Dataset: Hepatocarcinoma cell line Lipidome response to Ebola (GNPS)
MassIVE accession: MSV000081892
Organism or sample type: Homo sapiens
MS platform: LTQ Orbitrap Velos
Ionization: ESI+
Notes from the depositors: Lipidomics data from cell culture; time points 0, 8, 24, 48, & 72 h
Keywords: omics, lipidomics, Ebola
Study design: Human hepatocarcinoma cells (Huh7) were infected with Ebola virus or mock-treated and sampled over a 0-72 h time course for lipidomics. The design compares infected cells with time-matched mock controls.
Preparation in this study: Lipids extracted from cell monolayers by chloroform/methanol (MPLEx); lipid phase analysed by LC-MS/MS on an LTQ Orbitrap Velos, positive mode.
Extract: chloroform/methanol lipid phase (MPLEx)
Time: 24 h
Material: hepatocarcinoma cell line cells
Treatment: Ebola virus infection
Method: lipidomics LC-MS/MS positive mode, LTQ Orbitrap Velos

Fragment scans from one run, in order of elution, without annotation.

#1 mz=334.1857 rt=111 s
{(317.241;100)|(316.315;52)|(299.227;17)|(171.132;20)|(167.113;14)|(123.018;11)|(115.119;18)|(113.110;20)|(109.121;16)|(101.140;23)}

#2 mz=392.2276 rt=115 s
{(375.171;100)|(374.318;86)|(373.461;21)|(357.161;45)|(332.283;15)|(157.055;31)|(123.145;19)|(113.138;39)|(99.043;36)|(97.086;20)}

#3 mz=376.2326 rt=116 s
{(359.183;100)|(358.257;22)|(341.187;39)|(331.154;8)|(169.129;11)|(157.025;54)|(115.082;9)|(113.067;11)|(99.051;40)|(97.116;8)}

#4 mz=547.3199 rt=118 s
{(530.240;44)|(529.431;100)|(528.750;35)|(512.348;25)|(489.372;20)|(487.319;22)|(459.279;21)|(449.124;21)|(417.312;61)|(311.267;22)}

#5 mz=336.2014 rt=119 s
{(319.137;38)|(318.211;100)|(301.181;11)|(300.250;19)|(278.207;14)|(276.172;10)|(222.125;25)|(218.118;11)|(178.149;11)|(123.078;10)}

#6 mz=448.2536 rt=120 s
{(431.213;100)|(430.412;39)|(413.188;26)|(318.159;39)|(169.060;31)|(157.069;20)|(123.052;18)|(115.126;21)|(113.089;20)|(99.048;22)}

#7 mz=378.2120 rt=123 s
{(361.281;77)|(360.287;100)|(343.255;25)|(248.175;56)|(157.151;40)|(113.065;41)|(111.148;33)|(109.113;27)|(99.046;65)|(97.120;60)}

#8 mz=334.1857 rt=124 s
{(317.246;100)|(316.269;81)|(299.259;22)|(171.129;35)|(169.209;58)|(167.145;22)|(157.105;26)|(113.102;26)|(109.136;20)|(101.064;25)}

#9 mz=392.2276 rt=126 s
{(375.168;100)|(374.173;92)|(357.261;34)|(329.214;19)|(262.202;18)|(157.039;29)|(115.040;19)|(113.071;29)|(99.118;25)|(97.058;22)}

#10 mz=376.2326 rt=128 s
{(359.171;100)|(358.286;28)|(341.196;33)|(313.122;7)|(169.107;8)|(157.078;40)|(123.140;7)|(113.093;10)|(101.101;8)|(99.067;32)}

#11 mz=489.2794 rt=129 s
{(489.281;16)|(480.782;63)|(472.237;53)|(471.320;100)|(470.300;13)|(454.394;10)|(443.277;14)|(391.078;12)|(369.217;19)|(359.180;18)}

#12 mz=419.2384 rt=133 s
{(402.230;45)|(401.268;100)|(384.176;12)|(383.174;14)|(373.338;19)|(361.253;14)|(359.240;18)|(342.337;9)|(321.174;12)|(299.191;11)}

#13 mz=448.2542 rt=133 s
{(431.286;100)|(430.399;39)|(413.273;21)|(318.221;36)|(169.087;23)|(123.121;13)|(115.065;15)|(113.045;16)|(99.091;18)|(97.086;16)}

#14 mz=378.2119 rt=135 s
{(361.225;90)|(360.288;100)|(343.217;34)|(248.245;44)|(157.156;51)|(141.099;28)|(123.085;31)|(115.051;74)|(113.141;45)|(99.035;75)}

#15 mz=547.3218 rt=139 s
{(530.339;49)|(529.300;100)|(512.351;24)|(511.392;14)|(501.496;13)|(489.190;22)|(487.368;16)|(473.307;11)|(427.292;12)|(417.248;36)}

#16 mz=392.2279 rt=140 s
{(375.196;44)|(374.266;38)|(373.306;14)|(357.278;18)|(348.264;32)|(336.995;10)|(320.271;100)|(157.108;11)|(113.022;18)|(99.018;15)}

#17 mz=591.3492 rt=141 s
{(574.365;45)|(573.462;100)|(556.419;26)|(547.393;17)|(533.478;18)|(531.406;24)|(503.456;18)|(493.202;22)|(471.218;21)|(461.367;35)}

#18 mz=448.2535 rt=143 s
{(431.221;100)|(430.365;44)|(413.225;24)|(318.207;30)|(169.105;27)|(157.130;19)|(123.092;17)|(115.093;17)|(99.084;18)|(97.080;17)}

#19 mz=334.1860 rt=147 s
{(317.281;91)|(316.252;100)|(171.162;34)|(169.177;22)|(167.167;26)|(157.106;30)|(123.154;19)|(115.078;37)|(113.068;27)|(99.036;32)}

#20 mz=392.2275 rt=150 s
{(375.178;34)|(374.243;19)|(357.078;7)|(348.243;34)|(337.080;21)|(320.238;100)|(157.001;7)|(113.015;9)|(99.040;7)|(97.045;6)}

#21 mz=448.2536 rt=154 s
{(431.195;100)|(430.389;42)|(413.148;40)|(318.141;68)|(204.180;18)|(169.101;39)|(123.024;21)|(115.068;20)|(113.152;22)|(97.136;17)}

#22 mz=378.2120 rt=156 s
{(361.136;79)|(360.273;100)|(248.216;49)|(157.087;45)|(141.047;32)|(115.101;53)|(113.000;48)|(111.136;41)|(99.119;63)|(97.025;74)}

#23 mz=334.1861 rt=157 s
{(317.237;90)|(316.222;100)|(187.098;21)|(171.189;35)|(169.157;27)|(149.152;24)|(115.079;25)|(113.115;31)|(109.127;22)|(99.122;20)}

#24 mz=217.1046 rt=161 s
{(200.206;7)|(199.203;100)|(189.239;14)|(175.199;25)|(173.188;77)|(171.137;6)|(161.184;6)|(143.098;9)|(121.158;14)|(105.125;7)}

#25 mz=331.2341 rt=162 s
{(256.200;13)|(199.138;21)|(187.152;9)|(185.114;100)}

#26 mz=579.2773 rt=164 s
{(561.370;33)|(548.290;13)|(547.314;100)|(519.402;30)|(497.148;37)|(491.360;15)|(461.316;28)|(449.249;21)|(421.243;14)|(365.269;40)}

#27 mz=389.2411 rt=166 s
{(357.223;8)|(314.197;6)|(288.205;100)|(243.171;11)|(199.156;18)|(185.146;6)}

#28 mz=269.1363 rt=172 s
{(251.137;30)|(233.263;8)|(223.049;6)|(211.160;6)|(209.232;8)|(197.209;4)|(186.944;100)|(181.034;13)}

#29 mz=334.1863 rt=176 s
{(317.149;100)|(316.233;63)|(288.278;13)|(171.050;35)|(169.100;35)|(157.095;24)|(113.076;24)|(111.144;13)|(109.105;16)|(101.120;28)}

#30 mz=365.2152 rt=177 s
{(347.256;100)|(333.226;39)|(319.282;18)|(307.193;14)|(305.182;30)|(277.203;26)|(265.187;17)|(252.250;17)|(251.137;21)|(193.189;13)}

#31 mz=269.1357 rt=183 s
{(251.161;100)|(233.219;27)|(223.143;11)|(211.170;6)|(209.233;16)|(205.247;7)|(191.205;7)|(181.080;13)|(163.174;9)|(127.141;7)}

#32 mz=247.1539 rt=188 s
{(230.110;15)|(229.108;100)|(219.202;22)|(205.153;50)|(191.185;14)|(189.162;54)|(187.203;25)|(159.148;14)|(131.147;36)|(113.095;38)}

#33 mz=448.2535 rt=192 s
{(431.261;100)|(430.379;41)|(413.096;42)|(318.190;32)|(169.150;26)|(157.183;17)|(123.116;15)|(115.076;14)|(113.155;14)|(99.090;18)}

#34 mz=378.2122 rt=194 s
{(361.245;100)|(360.350;80)|(248.157;60)|(157.163;67)|(141.169;54)|(123.112;52)|(115.106;73)|(101.116;43)|(99.100;59)|(97.074;63)}

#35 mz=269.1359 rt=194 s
{(251.233;100)|(233.294;27)|(223.164;16)|(211.178;11)|(209.102;21)|(191.204;9)|(181.215;16)|(165.132;10)|(123.125;21)|(109.143;11)}

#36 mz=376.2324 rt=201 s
{(359.196;91)|(358.296;36)|(341.265;31)|(157.066;46)|(147.107;78)|(146.110;100)|(114.103;14)|(113.054;31)|(99.075;36)|(86.105;60)}

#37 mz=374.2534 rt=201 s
{(374.254;100)|(146.118;84)|(113.060;41)}

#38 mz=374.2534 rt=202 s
{(357.270;7)|(356.656;5)|(146.108;100)|(113.054;25)|(86.091;53)}

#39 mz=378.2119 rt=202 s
{(361.204;63)|(360.177;100)|(248.141;39)|(157.106;27)|(123.051;29)|(115.146;40)|(113.134;39)|(101.055;24)|(99.049;56)|(97.070;40)}

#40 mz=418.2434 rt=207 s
{(418.237;100)|(401.352;38)|(401.201;45)|(359.405;40)|(253.150;39)|(155.082;45)|(137.096;62)|(123.080;78)|(109.101;69)|(95.085;54)}

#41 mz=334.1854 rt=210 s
{(317.242;100)|(316.277;48)|(171.110;27)|(169.161;22)|(167.091;15)|(115.058;26)|(109.118;15)|(101.111;24)|(99.115;14)|(97.023;27)}

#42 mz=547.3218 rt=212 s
{(530.261;46)|(529.209;100)|(512.247;24)|(489.405;14)|(487.340;20)|(459.258;15)|(449.103;18)|(417.325;40)|(415.182;12)|(357.156;12)}

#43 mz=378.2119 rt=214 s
{(361.164;100)|(360.226;58)|(248.195;36)|(157.135;30)|(142.131;29)|(115.072;38)|(113.060;33)|(111.115;30)|(99.069;61)|(97.096;33)}

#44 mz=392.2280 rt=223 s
{(375.263;100)|(374.283;92)|(373.275;16)|(357.303;34)|(341.195;19)|(157.065;29)|(123.131;19)|(115.131;18)|(113.109;32)|(99.064;29)}

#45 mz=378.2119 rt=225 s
{(361.204;100)|(360.255;87)|(343.182;48)|(248.120;65)|(157.147;46)|(115.031;94)|(113.096;50)|(101.126;51)|(99.053;64)|(97.087;57)}

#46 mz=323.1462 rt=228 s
{(305.293;100)|(287.344;16)|(277.338;12)|(265.328;16)|(263.279;9)|(251.132;38)|(235.197;14)|(223.264;9)|(179.180;13)|(137.022;9)}

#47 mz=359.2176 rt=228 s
{(342.406;31)|(341.286;100)|(331.344;13)|(323.368;26)|(301.260;17)|(299.225;17)|(285.285;10)|(271.186;22)|(261.107;17)|(122.988;10)}

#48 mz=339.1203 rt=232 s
{(321.238;100)|(303.323;16)|(293.264;21)|(281.287;7)|(279.197;26)|(265.233;8)|(251.102;14)|(209.065;15)|(195.039;7)|(123.036;10)}

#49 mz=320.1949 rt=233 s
{(303.163;100)|(302.268;23)|(285.169;12)|(260.292;4)|(215.097;4)|(159.117;5)|(157.095;11)|(115.131;10)|(113.155;11)|(99.128;7)}

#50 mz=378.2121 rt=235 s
{(361.275;60)|(360.342;100)|(248.147;49)|(157.097;30)|(141.077;37)|(123.121;29)|(115.143;51)|(113.066;30)|(101.063;29)|(97.067;48)}

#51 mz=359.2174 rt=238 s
{(342.208;85)|(341.213;100)|(327.257;19)|(315.337;13)|(313.369;23)|(271.120;35)|(255.256;39)|(227.034;13)|(195.202;16)|(147.166;12)}

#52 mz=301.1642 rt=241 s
{(284.205;29)|(283.263;100)|(265.310;15)|(255.151;26)|(227.131;12)|(213.087;10)|(201.047;13)|(169.137;8)|(123.061;9)|(113.061;10)}

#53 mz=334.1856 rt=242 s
{(317.191;100)|(316.200;76)|(204.203;17)|(171.088;34)|(169.008;29)|(149.066;18)|(115.156;22)|(113.060;20)|(99.106;21)|(97.083;31)}

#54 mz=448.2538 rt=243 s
{(431.224;100)|(430.345;37)|(413.215;29)|(318.242;40)|(169.090;30)|(156.997;16)|(123.157;15)|(115.152;19)|(99.111;20)|(97.063;21)}

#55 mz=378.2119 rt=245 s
{(361.287;69)|(360.384;100)|(157.077;48)|(141.135;43)|(123.120;45)|(115.137;55)|(111.141;40)|(101.013;32)|(99.065;69)|(97.121;50)}

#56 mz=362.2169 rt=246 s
{(345.173;100)|(344.121;23)|(327.176;10)|(232.119;8)|(215.197;6)|(181.214;7)|(157.054;11)|(115.152;13)|(101.083;10)|(99.036;21)}

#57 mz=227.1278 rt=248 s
{(227.130;100)|(209.117;19)|(191.107;13)|(181.123;14)|(181.086;12)|(169.086;24)|(167.107;20)|(149.096;12)|(123.081;51)|(121.101;12)}

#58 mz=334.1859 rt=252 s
{(317.176;100)|(316.262;72)|(171.111;26)|(169.106;27)|(157.081;25)|(115.028;25)|(113.103;17)|(101.134;36)|(99.050;22)|(97.109;42)}

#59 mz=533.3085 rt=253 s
{(533.309;40)|(524.904;65)|(516.334;49)|(515.352;100)|(498.340;25)|(477.345;22)|(475.432;21)|(473.250;38)|(445.376;20)|(403.155;33)}

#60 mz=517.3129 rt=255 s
{(500.421;71)|(499.413;100)|(482.310;29)|(481.347;15)|(459.269;28)|(457.314;30)|(443.293;16)|(441.396;15)|(387.346;35)|(255.185;18)}

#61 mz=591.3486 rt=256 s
{(574.351;67)|(573.344;100)|(572.310;20)|(556.383;20)|(547.444;17)|(533.346;22)|(531.305;31)|(493.142;17)|(461.381;38)|(387.296;14)}

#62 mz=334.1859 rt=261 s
{(317.251;96)|(316.248;100)|(171.144;31)|(169.218;40)|(157.162;24)|(149.137;43)|(115.042;36)|(113.107;36)|(109.104;25)|(101.112;55)}

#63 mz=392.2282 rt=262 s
{(375.152;100)|(374.290;87)|(357.300;30)|(356.282;13)|(329.127;19)|(157.085;28)|(141.152;13)|(113.060;30)|(111.094;14)|(97.102;24)}

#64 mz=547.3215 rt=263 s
{(530.283;38)|(529.273;100)|(515.246;14)|(512.369;19)|(503.331;12)|(489.233;12)|(487.265;19)|(459.286;12)|(449.058;20)|(417.219;36)}

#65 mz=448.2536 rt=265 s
{(431.224;25)|(430.313;10)|(413.288;6)|(392.119;100)|(391.181;32)|(318.205;11)|(169.086;9)|(123.082;5)|(115.089;5)|(99.081;5)}

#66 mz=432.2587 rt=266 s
{(415.221;100)|(414.493;20)|(397.296;15)|(387.184;11)|(381.222;7)|(377.121;6)|(302.234;6)|(171.069;6)|(113.022;7)|(99.048;6)}

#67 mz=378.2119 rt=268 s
{(361.240;93)|(360.360;100)|(311.143;21)|(248.094;42)|(157.138;30)|(115.085;52)|(113.083;45)|(99.048;69)|(97.073;61)|(95.128;22)}

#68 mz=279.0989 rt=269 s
{(261.184;80)|(243.246;13)|(221.264;11)|(219.126;7)|(205.090;100)|(201.203;4)|(191.202;6)|(149.002;24)}

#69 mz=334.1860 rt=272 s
{(317.190;100)|(316.186;77)|(299.154;20)|(171.148;27)|(169.123;29)|(157.037;25)|(149.179;21)|(115.050;25)|(113.123;19)|(97.037;25)}

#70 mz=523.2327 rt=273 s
{(505.387;100)|(504.430;21)|(477.275;14)|(465.244;97)|(463.325;35)|(435.345;13)|(409.118;12)|(393.304;26)|(351.287;13)|(295.258;13)}

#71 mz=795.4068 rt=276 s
{(795.407;27)|(331.234;100)|(256.202;4)|(199.145;11)|(187.144;35)|(185.129;81)|(116.071;6)}

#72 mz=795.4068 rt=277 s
{(663.453;9)|(609.404;32)|(409.260;5)|(331.228;100)|(187.118;9)|(185.140;15)}

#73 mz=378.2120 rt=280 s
{(361.118;49)|(360.146;100)|(248.188;44)|(157.082;55)|(123.075;44)|(115.062;52)|(113.113;49)|(99.015;74)|(97.078;49)|(95.109;38)}

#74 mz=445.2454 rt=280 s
{(436.842;25)|(429.227;31)|(428.391;65)|(427.267;100)|(426.387;16)|(400.312;13)|(399.265;23)|(387.294;12)|(385.212;23)|(381.332;15)}

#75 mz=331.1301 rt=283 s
{(313.299;23)|(275.067;100)|(231.077;39)|(227.124;8)|(181.029;7)|(174.988;58)|(83.086;9)}

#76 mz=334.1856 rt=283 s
{(317.232;100)|(316.203;57)|(299.227;12)|(171.187;28)|(169.129;26)|(157.169;17)|(123.155;14)|(115.124;15)|(113.015;25)|(109.091;15)}

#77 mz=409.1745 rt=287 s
{(409.172;60)|(391.287;100)|(390.301;18)|(373.297;16)|(363.262;12)|(351.264;12)|(349.245;20)|(321.201;11)|(279.254;8)|(123.099;8)}

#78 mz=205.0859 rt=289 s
{(187.210;97)|(161.209;16)|(149.061;100)|(145.121;10)|(109.138;10)}

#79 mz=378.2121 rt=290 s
{(361.154;53)|(360.243;100)|(248.113;42)|(157.161;37)|(123.067;45)|(115.113;59)|(113.009;60)|(101.069;34)|(99.034;72)|(97.036;45)}

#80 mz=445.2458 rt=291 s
{(429.224;29)|(428.220;77)|(427.250;100)|(410.365;15)|(401.200;10)|(399.479;11)|(389.279;10)|(387.342;14)|(385.263;11)|(382.335;10)}

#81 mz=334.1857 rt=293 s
{(317.146;100)|(316.164;43)|(299.266;18)|(171.204;31)|(169.052;25)|(157.067;16)|(115.121;21)|(113.094;21)|(101.106;25)|(97.110;28)}

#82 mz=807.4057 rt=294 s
{(732.444;100)|(706.426;8)|(663.367;12)|(661.385;24)|(343.219;66)|(201.155;16)|(199.123;42)}

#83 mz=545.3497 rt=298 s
{(528.410;76)|(527.448;100)|(526.712;30)|(510.417;27)|(509.301;22)|(487.532;25)|(485.390;26)|(468.311;20)|(447.100;18)|(415.292;36)}

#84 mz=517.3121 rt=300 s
{(500.343;61)|(499.343;100)|(482.322;16)|(481.379;12)|(459.343;19)|(457.353;25)|(443.315;14)|(429.257;13)|(387.320;28)|(327.249;12)}

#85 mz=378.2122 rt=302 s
{(361.285;50)|(360.301;100)|(248.066;42)|(231.085;27)|(157.163;53)|(141.102;43)|(115.138;57)|(113.141;27)|(111.069;41)|(99.105;44)}

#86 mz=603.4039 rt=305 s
{(586.419;26)|(585.417;29)|(545.351;100)}

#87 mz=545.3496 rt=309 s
{(528.448;94)|(527.563;100)|(526.592;27)|(510.475;18)|(509.384;23)|(487.290;19)|(485.300;28)|(483.516;18)|(415.251;43)|(343.276;17)}

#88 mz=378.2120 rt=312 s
{(361.225;51)|(360.287;100)|(248.172;43)|(157.128;28)|(141.108;16)|(115.133;30)|(113.072;30)|(111.044;22)|(99.119;55)|(97.100;49)}

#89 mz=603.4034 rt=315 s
{(587.505;17)|(586.451;14)|(569.385;4)|(546.387;100)|(545.457;11)}

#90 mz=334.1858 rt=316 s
{(317.201;95)|(316.197;100)|(299.263;20)|(171.219;39)|(169.119;41)|(167.109;19)|(157.138;29)|(115.140;46)|(113.112;39)|(97.117;36)}

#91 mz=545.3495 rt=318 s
{(528.444;100)|(527.530;95)|(457.427;39)|(441.478;39)|(415.275;53)|(397.349;43)|(394.175;33)|(357.288;37)|(283.301;30)|(255.191;32)}

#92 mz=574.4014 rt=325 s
{(557.308;94)|(556.306;100)|(539.343;58)|(538.683;7)|(521.385;11)|(499.381;10)|(497.372;16)|(486.390;7)|(444.312;10)|(401.261;7)}

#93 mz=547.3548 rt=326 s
{(547.362;64)|(530.349;56)|(529.392;100)|(528.584;13)|(512.284;11)|(489.413;16)|(487.427;27)|(459.311;16)|(417.309;27)|(362.296;56)}

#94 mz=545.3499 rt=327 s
{(528.716;78)|(527.406;100)|(510.320;68)|(501.476;30)|(499.396;66)|(489.266;56)|(487.319;55)|(485.490;33)|(210.231;39)|(208.030;35)}

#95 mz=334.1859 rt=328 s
{(317.177;100)|(316.326;95)|(204.175;13)|(171.169;35)|(169.135;16)|(157.165;19)|(149.060;19)|(141.185;17)|(115.141;25)|(101.127;21)}

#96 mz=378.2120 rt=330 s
{(361.162;46)|(360.326;100)|(322.104;33)|(248.248;38)|(157.079;29)|(115.039;50)|(113.080;26)|(101.034;33)|(99.122;48)|(97.071;40)}

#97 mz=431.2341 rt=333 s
{(375.172;100)|(319.109;53)|(263.047;9)}

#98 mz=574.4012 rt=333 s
{(557.428;100)|(556.469;68)|(555.613;9)|(539.366;37)|(497.368;8)|(444.358;7)|(401.328;6)|(269.227;4)|(267.252;5)|(255.149;5)}

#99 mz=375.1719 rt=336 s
{(375.173;100)|(319.110;99)|(263.047;27)}

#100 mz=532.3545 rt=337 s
{(487.278;100)|(431.236;24)}

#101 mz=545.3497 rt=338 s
{(529.297;39)|(527.882;100)|(510.493;54)|(489.450;39)|(457.676;63)|(456.505;42)|(433.477;45)|(415.126;33)|(342.419;36)|(150.148;42)}

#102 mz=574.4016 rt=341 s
{(574.399;10)|(557.278;100)|(556.400;68)|(555.443;20)|(539.161;48)|(529.327;7)|(521.360;7)|(401.275;9)|(255.303;7)|(123.146;10)}

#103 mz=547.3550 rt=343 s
{(530.415;47)|(529.455;100)|(528.565;10)|(512.346;11)|(511.377;13)|(487.335;22)|(459.335;13)|(443.472;9)|(417.398;22)|(311.349;9)}

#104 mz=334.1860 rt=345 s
{(317.204;100)|(316.276;87)|(171.175;25)|(169.085;29)|(157.074;20)|(115.102;33)|(113.124;27)|(109.142;27)|(101.128;36)|(99.084;27)}

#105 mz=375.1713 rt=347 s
{(375.173;46)|(319.110;100)|(263.047;60)}

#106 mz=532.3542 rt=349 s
{(515.394;6)|(487.325;100)|(431.260;26)}

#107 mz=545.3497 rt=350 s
{(528.401;53)|(527.320;100)|(499.456;51)|(485.209;41)|(455.346;30)|(421.423;28)|(357.422;44)|(309.227;33)|(286.940;32)|(225.171;31)}

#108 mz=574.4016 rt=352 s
{(557.362;100)|(556.600;47)|(555.683;25)|(539.236;69)|(523.319;11)|(516.538;10)|(499.425;9)|(486.568;13)|(195.180;9)|(179.193;9)}

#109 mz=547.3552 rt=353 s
{(538.190;32)|(530.383;68)|(529.247;100)|(512.334;9)|(511.429;11)|(503.454;11)|(501.355;13)|(489.295;16)|(487.218;25)|(417.228;15)}

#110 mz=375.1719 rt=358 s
{(375.173;85)|(319.110;100)|(263.047;33)}

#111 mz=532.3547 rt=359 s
{(515.325;10)|(487.259;100)|(431.213;24)}

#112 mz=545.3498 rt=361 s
{(528.437;100)|(527.433;56)|(510.451;54)|(482.369;24)|(472.433;16)|(436.318;22)|(340.170;22)|(244.943;30)|(235.168;17)|(123.054;16)}

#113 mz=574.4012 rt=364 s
{(557.405;100)|(556.381;57)|(555.413;16)|(539.279;93)|(514.409;20)|(499.426;21)|(488.414;25)|(487.486;28)|(479.139;17)|(177.194;15)}

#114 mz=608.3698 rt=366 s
{(591.352;100)|(590.460;88)|(589.571;48)|(573.443;35)|(552.382;22)|(548.473;30)|(547.483;40)|(478.403;32)|(477.424;24)|(435.152;20)}

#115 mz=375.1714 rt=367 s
{(375.173;61)|(319.110;100)|(263.047;47)}

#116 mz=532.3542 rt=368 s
{(515.402;7)|(487.286;100)|(431.233;24)}

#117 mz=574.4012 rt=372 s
{(557.450;100)|(556.592;44)|(539.412;52)|(497.503;11)|(488.530;13)|(487.535;13)|(461.358;11)|(439.212;11)|(195.218;14)|(145.062;10)}

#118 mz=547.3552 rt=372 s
{(538.551;13)|(530.434;67)|(529.433;100)|(511.530;14)|(501.489;17)|(488.296;23)|(487.329;26)|(459.512;10)|(417.405;17)|(311.288;11)}
